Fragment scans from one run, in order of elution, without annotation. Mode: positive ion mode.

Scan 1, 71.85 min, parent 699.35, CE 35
365.15 <0.061> / 537.34 <1.000> / 538.34 <0.171>

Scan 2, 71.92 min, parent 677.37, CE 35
269.07 <0.708> / 352.96 <0.776> / 410.16 <0.812>
413.46 <0.512> / 422.21 <0.503> / 496.58 <1.000>
497.33 <0.552> / 622.13 <0.720> / 623.12 <0.513>
659.03 <0.982>

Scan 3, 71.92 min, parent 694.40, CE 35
243.21 <0.228> / 261.14 <0.131> / 335.23 <0.154>
353.27 <0.751> / 497.28 <1.000> / 514.84 <0.294>
635.29 <0.064> / 659.39 <0.770> / 663.62 <0.065>
676.48 <0.811>

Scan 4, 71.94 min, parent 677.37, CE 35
223.18 <0.255> / 262.18 <0.214> / 428.67 <0.293>
444.86 <0.251> / 580.76 <0.351> / 609.26 <0.427>
649.88 <0.270> / 658.00 <0.485> / 660.37 <1.000>
661.38 <0.457>

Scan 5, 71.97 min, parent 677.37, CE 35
320.85 <0.634> / 420.55 <0.619> / 478.22 <0.310>
498.56 <0.478> / 587.18 <1.000> / 617.41 <0.400>
622.40 <0.426> / 659.84 <0.728> / 660.80 <0.442>
669.79 <0.783>

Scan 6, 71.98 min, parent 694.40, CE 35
354.00 <1.000> / 364.95 <0.422> / 498.37 <0.563>
516.03 <0.496> / 518.29 <0.505> / 615.14 <0.607>
659.57 <0.436> / 663.20 <0.378> / 677.08 <0.594>
678.06 <0.781>

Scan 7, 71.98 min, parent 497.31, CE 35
243.24 <0.101> / 261.25 <0.212> / 315.19 <0.091>
317.26 <0.096> / 335.25 <1.000> / 351.31 <0.161>
369.30 <0.224> / 443.42 <0.344> / 461.29 <0.294>
479.27 <0.470>

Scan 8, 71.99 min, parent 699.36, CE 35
365.20 <0.048> / 537.34 <1.000> / 538.40 <0.133>

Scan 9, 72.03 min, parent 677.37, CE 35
205.23 <0.208> / 286.95 <0.362> / 329.22 <0.266>
480.43 <0.577> / 506.55 <0.382> / 509.97 <0.388>
596.88 <0.247> / 614.52 <0.226> / 649.58 <0.218>
660.21 <1.000>

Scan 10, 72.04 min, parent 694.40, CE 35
353.32 <0.539> / 354.29 <0.453> / 358.02 <0.750>
369.01 <0.776> / 483.27 <0.436> / 497.33 <0.848>
597.23 <0.445> / 649.25 <0.716> / 660.27 <0.734>
677.51 <1.000>

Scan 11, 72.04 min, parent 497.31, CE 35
243.11 <0.106> / 261.17 <0.252> / 333.34 <0.107>
335.30 <1.000> / 351.29 <0.219> / 369.32 <0.267>
405.32 <0.103> / 443.38 <0.413> / 461.34 <0.369>
479.39 <0.502>

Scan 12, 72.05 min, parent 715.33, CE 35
307.12 <0.184> / 317.46 <0.169> / 381.31 <0.145>
455.32 <0.211> / 462.09 <0.172> / 539.39 <0.149>
553.39 <1.000> / 571.41 <0.168> / 634.76 <0.182>
699.29 <0.220>

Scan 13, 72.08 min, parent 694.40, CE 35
284.01 <0.232> / 353.31 <0.208> / 402.64 <0.218>
497.43 <0.311> / 498.36 <0.506> / 614.24 <0.337>
645.00 <0.203> / 660.45 <0.486> / 676.76 <1.000>
677.63 <0.379>

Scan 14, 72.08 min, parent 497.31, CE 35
243.28 <0.125> / 261.17 <0.176> / 333.35 <0.099>
335.24 <1.000> / 351.29 <0.163> / 369.33 <0.169>
405.21 <0.099> / 443.38 <0.347> / 461.39 <0.344>
479.28 <0.402>

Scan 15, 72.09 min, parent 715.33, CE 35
276.94 <0.187> / 455.32 <0.187> / 491.46 <0.214>
532.47 <0.271> / 553.40 <1.000> / 585.77 <0.235>
629.47 <0.209> / 696.56 <0.571> / 697.22 <0.341>
699.14 <0.193>

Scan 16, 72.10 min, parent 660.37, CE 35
335.26 <0.724> / 336.30 <0.601> / 369.28 <0.412>
370.34 <0.405> / 443.27 <0.613> / 444.34 <0.840>
461.34 <0.437> / 462.34 <0.820> / 479.25 <0.611>
480.37 <1.000>

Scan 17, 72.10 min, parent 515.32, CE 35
261.11 <0.237> / 309.37 <0.126> / 351.40 <0.196>
353.38 <0.139> / 433.85 <0.257> / 452.26 <0.104>
461.26 <0.216> / 479.29 <0.268> / 497.36 <1.000>
500.30 <0.107>

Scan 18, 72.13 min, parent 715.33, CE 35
429.55 <0.376> / 450.81 <0.433> / 455.07 <0.666>
477.49 <0.324> / 501.31 <0.333> / 507.30 <0.312>
553.26 <1.000> / 569.43 <0.426> / 670.43 <0.570>
696.30 <0.466>

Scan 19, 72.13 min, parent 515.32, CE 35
201.08 <0.157> / 251.28 <0.203> / 269.37 <0.170>
281.21 <0.160> / 339.22 <0.180> / 358.39 <0.421>
359.00 <0.154> / 467.32 <0.266> / 497.21 <1.000>
498.37 <0.260>

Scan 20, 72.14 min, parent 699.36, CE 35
365.19 <0.060> / 537.36 <1.000> / 538.40 <0.296>

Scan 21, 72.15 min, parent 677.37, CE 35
245.43 <1.000> / 309.57 <0.750> / 327.10 <0.736>
399.34 <0.858> / 535.85 <0.637> / 592.92 <0.617>
641.49 <0.701> / 658.41 <0.794> / 660.35 <0.626>
661.57 <0.750>

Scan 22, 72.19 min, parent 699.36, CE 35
365.16 <0.065> / 421.25 <0.037> / 537.33 <1.000>
538.37 <0.336>

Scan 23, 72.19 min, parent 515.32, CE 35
255.40 <0.235> / 295.40 <0.261> / 297.29 <0.304>
353.33 <0.483> / 358.99 <0.309> / 385.37 <0.348>
387.38 <0.395> / 419.44 <0.263> / 479.40 <0.300>
497.26 <1.000>

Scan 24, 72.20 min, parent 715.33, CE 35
288.16 <0.156> / 455.09 <0.277> / 553.43 <0.879>
554.39 <1.000> / 577.16 <0.195> / 611.25 <0.709>
612.04 <0.194> / 631.70 <0.166> / 697.47 <0.294>
698.85 <0.374>

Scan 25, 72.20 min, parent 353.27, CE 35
164.10 <0.049> / 243.24 <0.069> / 244.27 <0.386>
261.24 <0.184> / 262.18 <1.000> / 280.34 <0.113>
313.25 <0.191> / 318.31 <0.096> / 331.24 <0.072>
336.24 <0.794>

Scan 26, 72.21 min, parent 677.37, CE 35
309.55 <0.383> / 481.26 <0.326> / 499.10 <0.706>
503.27 <0.248> / 547.59 <0.344> / 619.79 <0.463>
647.47 <0.559> / 652.36 <0.527> / 660.71 <0.969>
661.60 <1.000>

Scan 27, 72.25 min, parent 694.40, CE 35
315.97 <0.243> / 335.27 <0.254> / 353.25 <1.000>
497.29 <0.836> / 514.35 <0.159> / 632.01 <0.201>
659.37 <0.321> / 663.45 <0.185> / 675.70 <0.181>
676.85 <0.308>

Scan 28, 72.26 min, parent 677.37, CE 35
407.17 <0.686> / 467.24 <0.322> / 508.50 <1.000>
509.67 <0.344> / 515.60 <0.367> / 526.28 <0.345>
645.10 <0.369> / 658.89 <0.646> / 659.56 <0.618>
661.73 <0.456>

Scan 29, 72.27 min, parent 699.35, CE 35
365.18 <0.068> / 537.34 <1.000> / 538.35 <0.346>
539.39 <0.031>

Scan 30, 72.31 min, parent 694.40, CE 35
353.19 <0.775> / 453.27 <0.326> / 497.27 <1.000>
514.37 <0.528> / 515.10 <0.313> / 616.27 <0.349>
621.19 <0.338> / 659.38 <0.909> / 663.40 <0.331>
676.24 <0.863>

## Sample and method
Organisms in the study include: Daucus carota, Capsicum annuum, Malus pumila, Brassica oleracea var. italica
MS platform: LTQ-FT (Thermo Fisher Scientific)
Run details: organism: Capsicum annuum; tissue: fruit; isolate: KDRI2022_SE62_KP009
Data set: LC-MS analysis of 15 vegetables and fruits
